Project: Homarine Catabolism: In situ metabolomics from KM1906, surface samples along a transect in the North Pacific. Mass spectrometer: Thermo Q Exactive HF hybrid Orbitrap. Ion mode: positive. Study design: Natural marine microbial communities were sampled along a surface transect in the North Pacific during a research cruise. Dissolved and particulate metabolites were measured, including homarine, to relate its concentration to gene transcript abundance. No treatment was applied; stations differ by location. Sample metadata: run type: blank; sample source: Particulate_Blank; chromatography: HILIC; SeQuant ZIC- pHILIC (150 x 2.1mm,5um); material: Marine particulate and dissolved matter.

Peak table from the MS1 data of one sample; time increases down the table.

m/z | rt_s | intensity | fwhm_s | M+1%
185.957 | 496 | 3.5e4 | 50 | -
180.121 | 496 | 3.4e4 | 27 | -
180.045 | 497 | 1.1e5 | 58 | -
81.045 | 497 | 9.2e4 | 6 | -
182.165 | 497 | 7.1e4 | 81 | -
157.029 | 497 | 5.0e4 | 46 | -
143.082 | 498 | 7.8e4 | 14 | -
91.543 | 498 | 3.3e4 | 10 | -
96.081 | 498 | 1.9e5 | 78 | -
94.546 | 498 | 1.9e5 | 47 | -
210.197 | 498 | 4.7e4 | 46 | -
188.952 | 498 | 4.5e4 | 41 | -
124.038 | 498 | 3.4e4 | 81 | -
89.108 | 498 | 3.2e4 | 22 | -
185.092 | 501 | 4.9e4 | 15 | -
182.024 | 501 | 4.2e4 | 33 | -
168.044 | 501 | 4.2e4 | 31 | -
89.080 | 501 | 3.1e4 | 82 | -
244.093 | 501 | 2.9e4 | 9 | -
157.097 | 502 | 3.4e4 | 32 | -
188.128 | 502 | 3.3e4 | 37 | -
170.118 | 503 | 5.7e4 | 27 | -
81.045 | 504 | 1.1e5 | 117 | -
244.118 | 504 | 3.9e4 | 60 | -
102.022 | 504 | 3.2e4 | 80 | -
100.025 | 505 | 1.9e5 | 86 | -
328.160 | 505 | 1.6e5 | 21 | -
95.050 | 505 | 7.5e4 | 11 | -
216.095 | 506 | 4.8e4 | 21 | -
164.101 | 507 | 6.0e4 | 32 | -
105.045 | 507 | 5.5e4 | 16 | -
182.131 | 507 | 4.1e4 | 18 | -
117.114 | 507 | 3.0e4 | 21 | -
181.031 | 508 | 8.8e4 | 36 | -
156.038 | 508 | 4.5e4 | 20 | -
151.035 | 508 | 4.1e4 | 46 | -
126.041 | 508 | 3.8e4 | 26 | -
214.180 | 508 | 3.0e4 | 10 | -
166.046 | 508 | 1.9e5 | 129 | 17
200.112 | 508 | 1.8e5 | 14 | -
132.077 | 508 | 6.4e4 | 72 | -
259.077 | 508 | 3.0e4 | 7 | -
156.052 | 509 | 1.4e5 | 16 | -
124.100 | 509 | 1.3e5 | 25 | -
138.028 | 509 | 1.3e5 | 16 | -
256.264 | 509 | 8.5e4 | 93 | -
113.033 | 509 | 5.7e4 | 12 | -
116.002 | 509 | 5.1e4 | 42 | -
127.140 | 509 | 4.1e4 | 24 | -
101.026 | 509 | 3.4e4 | 61 | -
98.091 | 510 | 4.2e4 | 39 | -
123.056 | 510 | 3.5e4 | 31 | -
258.118 | 510 | 2.9e4 | 10 | -
148.097 | 511 | 1.5e5 | 17 | -
167.068 | 511 | 3.0e4 | 62 | -
107.090 | 512 | 7.8e4 | 26 | -
143.154 | 512 | 5.4e4 | 118 | -
84.045 | 512 | 3.7e4 | 27 | -
238.154 | 512 | 3.4e4 | 15 | -
425.267 | 512 | 3.2e4 | 5 | -
227.288 | 512 | 3.1e4 | 11 | -
95.019 | 512 | 2.9e4 | 51 | -
185.076 | 513 | 4.9e4 | 15 | -
170.065 | 513 | 4.5e4 | 16 | -
130.050 | 515 | 1.2e5 | 45 | -
251.985 | 515 | 5.0e4 | 52 | -
83.015 | 515 | 4.8e4 | 57 | -
170.027 | 515 | 3.8e4 | 100 | -
146.118 | 515 | 3.7e4 | 23 | -
292.014 | 516 | 1.6e5 | 100 | -
172.116 | 516 | 1.1e5 | 174 | -
237.959 | 516 | 1.0e5 | 47 | -
125.045 | 516 | 3.4e4 | 93 | -
125.130 | 517 | 5.6e4 | 27 | -
223.977 | 518 | 1.6e5 | 105 | -
95.050 | 518 | 7.1e4 | 20 | -
165.058 | 518 | 3.3e4 | 14 | -
85.077 | 519 | 7.8e4 | 18 | -
180.102 | 519 | 9.1e4 | 16 | -
241.004 | 519 | 3.7e4 | 50 | -
846.915 | 519 | 2.9e4 | 17 | -
239.957 | 520 | 1.5e5 | 48 | -
142.080 | 520 | 6.1e4 | 9 | -
255.935 | 520 | 3.5e4 | 43 | -
178.123 | 520 | 3.5e4 | 12 | -
198.997 | 520 | 3.3e4 | 37 | -
94.546 | 521 | 1.9e5 | 37 | -
198.930 | 521 | 7.4e4 | 42 | -
166.087 | 521 | 4.1e4 | 17 | -
129.103 | 522 | 9.9e4 | 19 | -
160.097 | 523 | 1.6e5 | 17 | -
804.962 | 524 | 6.6e4 | 27 | -
806.959 | 524 | 4.1e4 | 30 | -
802.965 | 525 | 9.3e4 | 25 | -
160.023 | 525 | 3.1e4 | 27 | -
143.082 | 526 | 8.2e4 | 16 | -
800.967 | 527 | 1.1e5 | 24 | -
798.970 | 527 | 7.2e4 | 25 | -
209.043 | 528 | 5.0e4 | 17 | -
216.941 | 528 | 4.3e4 | 44 | -
